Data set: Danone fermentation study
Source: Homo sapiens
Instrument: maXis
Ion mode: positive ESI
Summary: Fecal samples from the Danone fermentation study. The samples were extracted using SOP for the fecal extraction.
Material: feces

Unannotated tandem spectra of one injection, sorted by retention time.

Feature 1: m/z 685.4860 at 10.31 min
117.091 0.572
175.132 0.546
186.124 0.505
247.830 0.501
267.178 0.896
305.871 0.547
447.293 0.563
505.334 0.507
621.417 0.586
679.464 1.000

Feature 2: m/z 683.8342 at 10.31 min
389.254 0.608
409.271 0.567
438.286 0.557
447.293 1.000
467.310 0.666
496.331 0.689
505.336 0.742
563.379 0.726
621.420 0.776
679.462 0.970

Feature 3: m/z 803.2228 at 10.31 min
117.088 0.058
175.131 0.059
273.191 0.047
496.337 0.059
795.558 0.062
800.571 0.068
800.886 0.104
801.232 0.189
801.568 0.241
803.221 1.000

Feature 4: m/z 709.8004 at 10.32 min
365.136 0.980
366.137 0.230
686.805 0.694
687.137 1.000
687.473 0.517
687.805 0.298
706.151 0.115
706.478 0.174
707.415 0.107
707.474 0.088

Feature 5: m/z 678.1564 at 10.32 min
117.089 0.188
247.829 0.215
267.178 0.154
337.103 0.430
365.136 1.000
389.252 0.157
409.267 0.196
438.290 0.182
447.294 0.175
663.454 0.242

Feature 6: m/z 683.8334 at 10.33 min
117.091 0.705
325.217 0.666
389.249 0.800
409.269 0.775
438.287 0.911
447.292 0.809
496.330 0.805
505.336 0.749
621.417 0.832
679.462 1.000

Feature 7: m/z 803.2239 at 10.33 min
81.031 0.043
115.077 0.058
186.125 0.051
525.346 0.064
686.810 0.049
796.555 0.051
800.883 0.090
801.241 0.161
801.563 0.232
803.222 1.000

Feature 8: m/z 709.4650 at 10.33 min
365.134 1.000
366.137 0.192
686.803 0.572
687.137 0.498
687.470 0.361
687.806 0.279
705.814 0.201
706.152 0.288
706.480 0.187
706.809 0.108

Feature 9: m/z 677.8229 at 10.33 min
117.090 0.134
233.174 0.113
247.829 0.133
337.104 0.351
365.135 1.000
366.139 0.182
389.251 0.120
409.264 0.170
467.308 0.110
496.332 0.114

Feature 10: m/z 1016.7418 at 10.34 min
505.336 0.112
563.380 0.085
621.422 0.148
679.458 0.097
737.502 0.210
795.539 0.130
853.590 0.116
911.639 0.080
1015.224 0.110
1016.732 1.000

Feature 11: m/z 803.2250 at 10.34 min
337.108 0.051
505.339 0.052
686.804 0.038
687.477 0.050
795.537 0.091
796.548 0.044
800.880 0.092
801.236 0.144
801.569 0.215
803.221 1.000

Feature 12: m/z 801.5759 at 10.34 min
81.031 0.416
87.044 1.000
244.164 0.467
337.108 0.431
496.325 0.628
686.796 0.613
687.148 0.752
737.507 0.598
799.591 0.453
799.920 0.759

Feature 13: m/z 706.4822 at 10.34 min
365.135 1.000
366.136 0.137
686.807 0.513
687.137 0.525
687.469 0.361
687.813 0.082
688.128 0.065
704.472 0.090
704.819 0.061
706.485 0.305

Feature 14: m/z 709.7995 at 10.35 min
365.135 1.000
366.139 0.161
686.804 0.519
687.137 0.594
687.467 0.303
687.801 0.169
705.807 0.084
706.151 0.196
706.491 0.249
706.811 0.201

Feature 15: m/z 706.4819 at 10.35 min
365.136 1.000
366.141 0.223
686.806 0.598
687.138 0.324
687.470 0.317
687.803 0.124
704.163 0.082
704.485 0.103
704.969 0.079
706.484 0.473

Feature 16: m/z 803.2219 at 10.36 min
117.091 0.085
175.132 0.056
186.122 0.055
389.259 0.055
409.265 0.058
467.312 0.059
800.882 0.099
801.227 0.138
801.575 0.213
803.224 1.000

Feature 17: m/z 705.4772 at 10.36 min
87.046 0.065
115.072 0.062
365.135 1.000
366.139 0.250
686.801 0.500
687.140 0.428
687.469 0.209
687.824 0.087
688.148 0.095
705.483 0.449

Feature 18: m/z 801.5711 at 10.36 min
87.045 0.399
99.081 0.580
331.222 0.330
351.222 0.341
371.231 0.315
496.826 0.323
686.810 0.362
795.541 0.670
799.531 0.348
801.577 1.000

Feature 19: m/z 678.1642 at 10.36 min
247.830 0.120
267.176 0.110
337.104 0.489
338.109 0.156
365.137 1.000
366.139 0.183
389.252 0.099
409.264 0.109
447.294 0.117
496.336 0.105

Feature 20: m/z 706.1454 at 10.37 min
87.044 0.081
365.137 1.000
366.140 0.188
686.803 0.514
687.136 0.310
687.476 0.124
687.800 0.088
703.821 0.088
704.483 0.097
706.149 0.543

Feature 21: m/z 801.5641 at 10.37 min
115.073 0.285
267.177 0.351
273.184 0.340
496.332 0.452
621.418 0.320
737.502 0.333
795.568 0.448
799.511 0.410
800.024 0.299
801.574 1.000

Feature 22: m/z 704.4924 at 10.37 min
226.949 0.055
365.136 1.000
366.139 0.150
445.277 0.057
619.387 0.055
686.801 0.284
687.139 0.186
687.481 0.099
702.500 0.070
704.487 0.068

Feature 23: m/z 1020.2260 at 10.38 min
679.457 0.030
795.542 0.032
1016.235 0.061
1016.734 0.081
1017.233 0.057
1017.692 0.067
1018.184 0.066
1018.708 1.000
1020.214 0.320

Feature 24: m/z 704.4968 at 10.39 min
87.044 0.092
229.146 0.074
365.136 1.000
366.141 0.160
379.743 0.072
447.299 0.074
686.802 0.178
687.136 0.178
702.484 0.115
704.497 0.218

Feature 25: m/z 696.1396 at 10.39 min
87.043 0.238
157.121 0.122
233.175 0.175
244.171 0.160
337.104 0.151
467.806 0.177
561.353 0.124
692.465 0.415
693.134 0.131
696.131 1.000

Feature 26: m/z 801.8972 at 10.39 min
87.043 0.553
101.097 0.318
554.373 0.322
563.390 0.280
621.420 0.305
680.475 0.334
795.551 0.328
796.540 0.296
799.208 0.341
801.907 1.000

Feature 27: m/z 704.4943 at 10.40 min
87.044 0.153
117.089 0.111
247.833 0.079
305.874 0.083
365.136 1.000
366.139 0.205
679.467 0.090
686.806 0.306
687.135 0.164
704.490 0.214

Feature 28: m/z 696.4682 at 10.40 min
108.088 0.158
117.089 0.145
203.128 0.145
305.204 0.166
315.202 0.158
337.109 0.205
692.464 0.173
693.460 0.140
694.499 0.164
696.464 1.000

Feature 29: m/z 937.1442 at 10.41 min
115.075 0.088
157.124 0.098
337.108 0.116
686.805 0.102
913.657 0.074
932.634 0.106
934.176 0.213
934.669 0.217
935.154 0.248
937.142 1.000

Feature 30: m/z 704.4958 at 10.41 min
87.043 0.208
117.090 0.186
186.126 0.083
365.136 1.000
366.138 0.107
447.300 0.095
563.375 0.092
621.428 0.101
686.804 0.147
704.495 0.219

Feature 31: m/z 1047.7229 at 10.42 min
87.043 0.077
1019.205 0.071
1019.720 0.067
1023.701 0.069
1024.209 0.063
1044.234 0.147
1044.755 0.143
1045.240 0.103
1045.746 0.166
1047.721 1.000

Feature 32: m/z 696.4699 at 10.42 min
99.079 0.100
157.124 0.080
229.145 0.115
285.851 0.095
438.283 0.094
467.306 0.131
559.524 0.079
692.799 0.126
694.811 0.206
696.472 1.000

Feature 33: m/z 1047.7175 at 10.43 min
87.043 0.085
795.560 0.040
1018.711 0.065
1023.700 0.045
1024.208 0.045
1044.229 0.126
1044.735 0.111
1045.229 0.105
1045.735 0.144
1047.719 1.000

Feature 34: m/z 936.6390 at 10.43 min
914.153 0.055
932.141 0.099
932.203 0.068
932.627 0.095
932.693 0.099
933.150 0.069
933.661 0.071
934.143 0.084
934.668 0.178
936.640 1.000

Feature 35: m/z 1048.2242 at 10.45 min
87.045 0.077
115.074 0.042
1024.199 0.046
1044.226 0.114
1044.724 0.153
1045.234 0.182
1045.754 0.146
1046.273 0.034
1046.707 0.675
1048.230 1.000

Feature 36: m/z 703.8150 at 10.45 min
87.044 0.275
99.079 0.177
175.134 0.177
215.146 0.170
365.135 1.000
409.268 0.170
467.312 0.171
505.329 0.208
621.419 0.178
703.810 0.287

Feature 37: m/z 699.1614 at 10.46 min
87.044 0.401
117.091 0.455
175.132 0.285
409.269 0.285
467.306 0.291
559.519 0.373
560.526 0.335
696.132 0.469
696.469 1.000
696.800 0.448

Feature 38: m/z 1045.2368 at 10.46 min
87.043 0.368
175.133 0.177
737.495 0.155
853.578 0.221
1023.699 0.181
1024.213 0.255
1024.716 0.235
1025.211 0.207
1042.731 0.157
1045.236 1.000

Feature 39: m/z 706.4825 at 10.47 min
87.043 0.041
305.873 0.031
365.135 0.122
438.286 0.029
679.453 0.033
703.816 0.043
704.154 0.047
704.493 0.090
704.832 0.068
706.482 1.000

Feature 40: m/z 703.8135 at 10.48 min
117.089 0.660
175.129 0.386
305.871 0.396
365.134 1.000
380.247 0.402
438.286 0.505
447.289 0.541
496.331 0.449
505.333 0.446
679.457 0.445

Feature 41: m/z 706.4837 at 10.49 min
87.043 0.027
117.090 0.039
244.163 0.029
365.135 0.078
679.462 0.032
703.810 0.026
704.149 0.034
704.491 0.075
704.829 0.088
706.484 1.000

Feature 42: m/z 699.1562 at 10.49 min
81.029 0.728
87.044 0.721
99.079 0.867
117.092 0.740
389.246 0.740
447.291 0.695
525.349 0.929
559.516 1.000
621.415 0.948
696.466 0.941

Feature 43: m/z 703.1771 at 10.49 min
87.043 0.637
117.091 0.495
175.132 0.492
305.874 0.483
365.134 1.000
389.254 0.532
409.267 0.506
438.285 0.475
467.313 0.583
563.375 0.543

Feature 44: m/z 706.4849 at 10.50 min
117.090 0.027
175.133 0.026
365.135 0.082
525.351 0.027
679.463 0.033
703.815 0.026
704.147 0.035
704.495 0.058
704.835 0.074
706.484 1.000

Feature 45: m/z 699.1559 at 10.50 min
87.044 1.000
117.090 0.854
438.289 0.718
447.293 0.829
467.307 0.534
496.328 0.545
559.518 0.683
563.379 0.556
679.464 0.642
696.473 0.542

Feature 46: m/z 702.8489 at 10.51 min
81.031 0.675
99.079 0.649
117.089 0.954
186.123 0.910
365.137 1.000
389.251 0.726
438.288 0.836
447.294 0.776
467.310 0.727
679.457 0.626

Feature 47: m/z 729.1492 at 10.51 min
685.435 1.000
686.443 0.592
687.445 0.290
705.482 0.171
705.805 0.165
706.150 0.820
706.486 0.746
706.813 0.577
707.154 0.358
727.473 0.588

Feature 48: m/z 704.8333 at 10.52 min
87.043 0.352
117.090 0.425
365.136 1.000
389.253 0.275
447.293 0.349
467.306 0.391
505.338 0.396
679.461 0.465
699.483 0.248
704.831 0.592

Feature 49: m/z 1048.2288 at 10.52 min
621.416 0.030
679.466 0.024
795.538 0.019
1044.224 0.035
1044.728 0.040
1045.240 0.139
1045.755 0.125
1046.250 0.085
1046.706 0.233
1048.229 1.000

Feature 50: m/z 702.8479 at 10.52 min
99.080 0.692
117.090 0.788
175.132 0.668
325.218 0.604
365.135 1.000
389.251 0.855
447.291 0.645
505.332 0.765
621.416 0.610
679.457 0.603

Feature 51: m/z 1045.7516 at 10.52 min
87.044 0.285
447.293 0.179
563.379 0.203
737.497 0.329
795.550 0.376
796.554 0.181
853.587 0.228
911.630 0.279
1044.225 0.275
1045.751 1.000

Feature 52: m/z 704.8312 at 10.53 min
267.176 0.330
365.134 0.694
389.253 0.332
438.289 0.299
447.292 0.307
505.335 0.290
563.376 0.310
621.415 0.342
679.458 0.414
704.829 1.000

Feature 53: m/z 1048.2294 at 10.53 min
563.373 0.024
621.415 0.036
737.502 0.032
853.590 0.027
1044.721 0.050
1045.240 0.078
1045.751 0.084
1046.250 0.049
1046.703 0.157
1048.228 1.000

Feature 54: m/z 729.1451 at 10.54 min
685.431 0.727
686.435 0.511
687.458 0.125
705.468 0.116
706.147 0.768
706.481 1.000
706.820 0.792
707.154 0.388
725.492 0.202
727.472 0.389

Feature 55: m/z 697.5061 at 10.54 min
99.080 0.536
117.089 0.528
175.133 0.412
233.172 0.488
305.869 0.472
380.244 0.456
409.271 0.446
447.293 0.632
467.309 1.000
496.326 0.484

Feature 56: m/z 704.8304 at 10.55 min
99.080 0.373
175.132 0.386
267.177 0.351
365.133 0.849
438.284 0.354
496.328 0.418
505.331 0.331
563.373 0.381
679.457 0.425
704.834 1.000

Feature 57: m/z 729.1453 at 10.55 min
685.435 0.671
686.435 0.407
706.147 0.973
706.483 1.000
706.818 0.668
707.152 0.429
707.487 0.105
725.491 0.094
725.840 0.121
727.479 0.363

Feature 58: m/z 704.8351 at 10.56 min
99.080 0.320
117.092 0.290
305.872 0.340
365.136 0.607
438.292 0.312
447.293 0.369
496.331 0.287
621.417 0.382
679.462 0.433
704.835 1.000

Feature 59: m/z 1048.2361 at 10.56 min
563.380 0.021
737.510 0.021
795.549 0.034
853.591 0.025
1044.732 0.023
1045.258 0.090
1045.757 0.105
1046.254 0.064
1046.712 0.109
1048.234 1.000

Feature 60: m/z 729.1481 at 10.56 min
685.438 0.407
686.438 0.219
706.151 0.639
706.491 1.000
706.821 0.382
707.154 0.320
707.497 0.110
725.490 0.115
726.169 0.097
727.473 0.206

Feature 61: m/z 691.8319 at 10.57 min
99.080 0.657
101.073 0.693
108.084 0.752
117.094 0.708
137.104 1.000
175.134 0.993
447.298 0.628
505.333 0.591
688.146 0.599
689.471 0.876

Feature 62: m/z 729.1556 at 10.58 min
685.441 0.401
686.442 0.309
706.153 1.000
706.487 0.989
706.826 0.607
707.152 0.371
707.492 0.155
725.497 0.156
725.823 0.141
727.471 0.292

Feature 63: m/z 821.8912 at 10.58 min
87.044 0.125
337.099 0.130
707.171 0.100
802.872 0.133
803.228 0.231
806.555 0.120
818.912 0.133
819.893 0.253
820.243 0.253
821.890 1.000

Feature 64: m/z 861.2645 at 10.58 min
273.171 0.065
389.257 0.069
554.380 0.080
795.540 0.103
803.232 0.087
803.552 0.094
853.597 0.054
859.286 0.146
859.617 0.233
861.267 1.000

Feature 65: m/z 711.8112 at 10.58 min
226.951 0.168
337.113 0.187
365.139 0.931
366.141 0.928
367.143 0.154
707.161 0.146
707.824 1.000
708.162 0.344
708.496 0.317
711.809 0.672

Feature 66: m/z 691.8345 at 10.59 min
99.079 0.577
117.090 1.000
175.134 0.356
186.122 0.366
215.151 0.347
233.174 0.375
447.294 0.359
559.527 0.486
621.418 0.381
689.438 0.701

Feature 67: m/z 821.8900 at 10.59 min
87.042 0.188
229.149 0.097
706.491 0.157
707.144 0.103
803.218 0.180
803.566 0.110
818.588 0.105
819.909 0.192
820.227 0.268
821.888 1.000

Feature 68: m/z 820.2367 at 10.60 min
706.152 0.563
706.474 0.842
706.811 0.365
802.885 0.346
816.042 0.341
816.078 0.817
816.572 0.663
817.584 0.332
818.592 0.745
820.237 1.000

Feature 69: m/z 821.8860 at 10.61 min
337.109 0.152
706.150 0.151
802.893 0.170
803.234 0.145
803.557 0.194
818.597 0.111
818.924 0.198
819.904 0.344
820.233 0.406
821.887 1.000

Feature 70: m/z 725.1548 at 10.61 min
685.438 0.437
686.439 0.235
706.150 0.949
706.485 1.000
706.752 0.129
706.821 0.531
707.159 0.284
723.168 0.148
723.497 0.172
725.161 0.520

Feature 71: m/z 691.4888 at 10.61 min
108.085 0.972
117.088 0.528
157.121 0.231
166.126 0.231
233.172 0.393
244.167 0.200
293.205 0.310
621.408 0.345
679.461 0.224
689.446 1.000

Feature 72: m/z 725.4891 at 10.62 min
685.439 0.375
686.441 0.341
706.149 0.994
706.485 1.000
706.821 0.592
707.155 0.254
707.488 0.162
723.169 0.211
723.495 0.255
725.492 0.593

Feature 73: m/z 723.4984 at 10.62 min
87.042 0.352
203.128 0.176
685.368 0.181
685.438 1.000
686.441 0.260
706.145 0.767
706.490 0.488
706.824 0.248
721.491 0.238
723.504 0.257

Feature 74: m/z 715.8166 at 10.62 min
87.046 0.179
99.077 0.166
226.949 0.183
711.804 0.332
712.144 0.309
712.482 0.475
712.806 0.256
712.974 0.179
713.978 0.166
715.823 1.000

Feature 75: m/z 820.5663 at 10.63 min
87.043 0.610
337.097 0.781
365.133 0.569
706.147 0.618
706.503 0.561
802.876 0.545
803.224 0.691
816.574 0.715
818.579 0.732
820.556 1.000

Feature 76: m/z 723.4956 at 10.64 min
87.043 0.454
258.160 0.151
685.438 1.000
686.438 0.415
706.149 0.971
706.487 0.792
706.829 0.237
721.488 0.215
721.528 0.190
723.502 0.283

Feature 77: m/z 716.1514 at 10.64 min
157.121 0.172
302.210 0.195
467.810 0.160
679.468 0.308
712.465 0.317
712.802 0.180
712.971 0.215
713.831 0.192
714.481 0.145
716.151 1.000

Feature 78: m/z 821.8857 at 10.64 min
87.042 0.186
203.127 0.096
533.320 0.093
706.137 0.144
803.219 0.163
806.539 0.166
819.889 0.210
819.956 0.108
820.240 0.194
821.881 1.000

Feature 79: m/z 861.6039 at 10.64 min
331.212 0.134
554.878 0.127
612.413 0.160
706.485 0.202
706.812 0.168
803.218 0.154
859.274 0.234
859.612 0.495
859.945 0.512
861.593 1.000

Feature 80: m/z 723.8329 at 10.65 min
87.043 0.234
229.143 0.115
247.830 0.087
685.435 1.000
686.438 0.218
706.148 0.543
706.480 0.474
706.814 0.128
721.496 0.133
723.838 0.316

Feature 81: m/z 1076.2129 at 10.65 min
1047.715 0.249
1048.215 0.288
1048.723 0.123
1049.234 0.161
1052.721 0.104
1072.664 0.072
1073.251 0.200
1073.771 0.085
1074.239 0.323
1076.224 1.000

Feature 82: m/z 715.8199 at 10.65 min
117.090 0.192
175.132 0.109
337.101 0.166
437.790 0.107
447.288 0.107
712.136 0.260
712.477 0.382
713.824 0.129
714.159 0.288
715.818 1.000

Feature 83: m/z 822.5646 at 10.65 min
87.041 0.299
706.151 0.245
802.891 0.327
803.215 0.179
803.559 0.239
803.890 0.197
820.230 0.650
820.561 0.387
820.885 0.367
822.564 1.000

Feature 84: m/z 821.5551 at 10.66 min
87.041 0.128
99.079 0.087
200.125 0.089
337.104 0.109
706.151 0.098
802.874 0.135
803.562 0.158
818.560 0.152
819.886 0.222
821.544 1.000

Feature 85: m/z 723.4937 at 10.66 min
87.043 0.263
229.142 0.152
685.432 1.000
686.442 0.295
706.151 0.585
706.482 0.619
706.826 0.225
720.497 0.159
721.518 0.319
723.501 0.691

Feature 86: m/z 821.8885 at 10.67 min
87.044 0.146
706.153 0.105
706.470 0.072
786.529 0.071
803.561 0.095
804.235 0.064
818.262 0.080
819.909 0.193
820.232 0.206
821.884 1.000

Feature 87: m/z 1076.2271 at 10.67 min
707.461 0.065
1047.741 0.167
1048.237 0.157
1048.721 0.107
1052.738 0.104
1053.233 0.067
1073.246 0.146
1073.739 0.180
1074.241 0.125
1076.228 1.000

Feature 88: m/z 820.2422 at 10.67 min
87.043 0.769
806.205 0.323
806.881 0.333
816.053 0.728
816.594 0.472
816.975 0.400
817.669 0.308
818.236 0.308
818.563 0.851
820.232 1.000

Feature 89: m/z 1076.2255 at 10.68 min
87.043 0.046
969.664 0.046
1047.729 0.117
1048.727 0.076
1053.230 0.068
1054.227 0.046
1073.246 0.091
1073.749 0.244
1074.249 0.080
1076.225 1.000

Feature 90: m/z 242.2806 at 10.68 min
85.100 0.053
90.978 0.053
118.969 0.038
156.938 0.048
174.937 0.060
224.216 0.055
240.198 0.060
242.284 1.000

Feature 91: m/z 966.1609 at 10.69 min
157.121 0.128
371.257 0.115
527.345 0.117
585.400 0.115
961.635 0.107
963.171 0.309
963.629 0.134
963.682 0.434
964.188 0.295
966.156 1.000

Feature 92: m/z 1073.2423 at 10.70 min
87.042 0.848
175.135 0.503
261.168 0.203
633.433 0.203
1048.229 0.254
1053.224 0.356
1069.722 0.271
1070.682 0.249
1071.733 0.367
1073.251 1.000

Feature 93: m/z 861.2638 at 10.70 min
87.042 0.063
117.091 0.089
706.149 0.041
706.825 0.048
707.149 0.040
797.547 0.041
857.204 0.042
859.276 0.165
859.607 0.196
861.260 1.000

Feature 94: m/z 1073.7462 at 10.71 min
87.043 0.355
175.134 0.137
184.987 0.133
201.123 0.144
365.144 0.256
1047.714 0.185
1052.701 0.378
1070.797 0.141
1071.268 0.193
1073.740 1.000

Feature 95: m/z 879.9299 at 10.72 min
87.042 0.201
217.106 0.165
226.952 0.285
337.104 0.186
507.019 0.153
822.225 0.177
822.559 0.204
877.940 0.246
878.271 0.222
879.924 1.000

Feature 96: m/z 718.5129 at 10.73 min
81.032 0.197
87.043 0.275
203.125 0.145
215.142 0.149
306.207 0.161
467.311 0.139
715.475 0.685
715.816 1.000
716.149 0.895
716.486 0.474

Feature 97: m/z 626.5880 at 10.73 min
99.076 0.036
226.951 0.039
306.270 0.059
308.290 0.103
319.310 0.235
320.306 0.053
321.324 0.277
322.331 0.053
624.400 0.037
626.595 1.000

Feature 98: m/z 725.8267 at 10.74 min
87.043 0.059
117.091 0.064
685.428 0.096
706.147 0.071
706.480 0.068
723.162 0.107
723.497 0.133
723.838 0.190
724.175 0.125
725.828 1.000

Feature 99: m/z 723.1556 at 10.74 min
81.030 0.255
87.043 1.000
99.079 0.281
117.089 0.316
389.249 0.253
525.349 0.290
563.366 0.269
685.433 0.535
686.430 0.297
723.164 0.644

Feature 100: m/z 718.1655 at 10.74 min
87.043 0.204
117.091 0.368
247.825 0.228
304.225 0.173
553.359 0.195
679.449 0.217
715.481 0.640
715.818 1.000
716.144 0.509
716.482 0.392

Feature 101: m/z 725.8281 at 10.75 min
117.089 0.044
438.281 0.042
685.433 0.067
706.149 0.066
706.483 0.058
723.157 0.060
723.498 0.089
723.835 0.112
724.177 0.145
725.828 1.000

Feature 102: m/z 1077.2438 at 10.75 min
87.044 0.071
99.080 0.049
1053.196 0.063
1073.239 0.110
1073.739 0.120
1074.270 0.106
1074.791 0.122
1075.259 0.072
1075.723 1.000
1077.242 0.979

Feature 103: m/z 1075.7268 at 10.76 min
87.042 0.054
261.173 0.039
313.213 0.035
621.407 0.038
706.626 0.034
1053.217 0.074
1053.727 0.061
1073.245 0.172
1073.740 0.182
1075.722 1.000

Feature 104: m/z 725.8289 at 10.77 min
215.145 0.026
438.281 0.027
685.432 0.055
706.138 0.034
706.474 0.027
723.162 0.041
723.499 0.044
723.838 0.087
724.172 0.116
725.829 1.000

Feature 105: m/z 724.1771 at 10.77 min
87.042 0.436
117.090 0.597
325.221 0.640
438.283 0.554
496.328 0.446
621.414 0.557
679.463 0.473
685.431 1.000
722.509 0.468
724.183 0.750

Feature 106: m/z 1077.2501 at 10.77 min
823.539 0.035
1048.255 0.050
1053.218 0.044
1073.253 0.089
1073.744 0.189
1074.253 0.130
1074.764 0.135
1075.271 0.078
1075.725 0.618
1077.241 1.000

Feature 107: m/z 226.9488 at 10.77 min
90.976 1.000
117.978 0.108
143.955 0.079
158.935 0.039
158.960 0.279
184.983 0.039

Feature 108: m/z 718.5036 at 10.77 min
87.043 0.732
99.079 0.361
117.087 0.508
186.124 0.508
215.144 0.407
447.292 0.719
467.306 0.429
715.486 0.642
715.811 1.000
716.146 0.394

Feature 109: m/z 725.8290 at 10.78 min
87.043 0.029
117.090 0.038
305.868 0.025
685.431 0.048
686.437 0.026
718.499 0.025
723.492 0.040
723.839 0.068
724.174 0.088
725.829 1.000

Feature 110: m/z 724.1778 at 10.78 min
87.043 0.303
117.091 0.341
305.871 0.276
389.249 0.240
447.289 0.406
525.343 0.245
679.456 0.325
685.435 0.316
686.436 0.246
724.178 1.000

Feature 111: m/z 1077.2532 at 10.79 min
99.080 0.038
1048.227 0.041
1053.221 0.042
1073.239 0.101
1073.743 0.061
1074.247 0.140
1074.768 0.139
1075.271 0.072
1075.717 0.391
1077.243 1.000

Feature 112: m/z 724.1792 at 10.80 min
87.043 0.257
117.090 0.327
175.132 0.188
247.831 0.211
306.205 0.231
496.329 0.226
563.375 0.269
679.454 0.286
685.434 0.392
724.178 1.000

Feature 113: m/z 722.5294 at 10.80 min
87.044 0.961
175.133 0.825
273.187 0.804
389.253 0.773
438.292 0.773
505.336 0.942
563.371 0.894
621.415 0.967
679.457 1.000
685.435 0.903

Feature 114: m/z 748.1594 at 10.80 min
337.104 0.184
725.499 0.784
725.825 1.000
726.106 0.169
726.162 0.730
726.500 0.459
744.490 0.188
744.845 0.184
745.173 0.254
745.496 0.170

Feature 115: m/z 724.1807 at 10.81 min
87.043 0.292
99.080 0.265
117.089 0.382
175.134 0.326
305.874 0.234
389.251 0.242
447.293 0.283
467.312 0.269
685.437 0.322
724.180 1.000

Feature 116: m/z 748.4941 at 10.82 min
337.103 0.170
725.500 0.992
725.833 1.000
726.164 0.481
726.494 0.299
726.838 0.111
744.505 0.111
744.838 0.098
745.513 0.085
748.497 0.240

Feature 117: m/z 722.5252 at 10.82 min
117.091 0.595
157.121 0.571
305.871 0.570
380.244 0.682
438.287 0.722
447.295 0.640
505.337 0.591
621.417 0.622
679.461 1.000
685.437 0.541

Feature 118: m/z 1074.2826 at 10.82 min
200.121 0.153
563.365 0.216
719.504 0.134
737.501 0.190
795.522 0.124
853.580 0.127
911.653 0.218
969.656 0.190
1053.230 0.200
1074.272 1.000
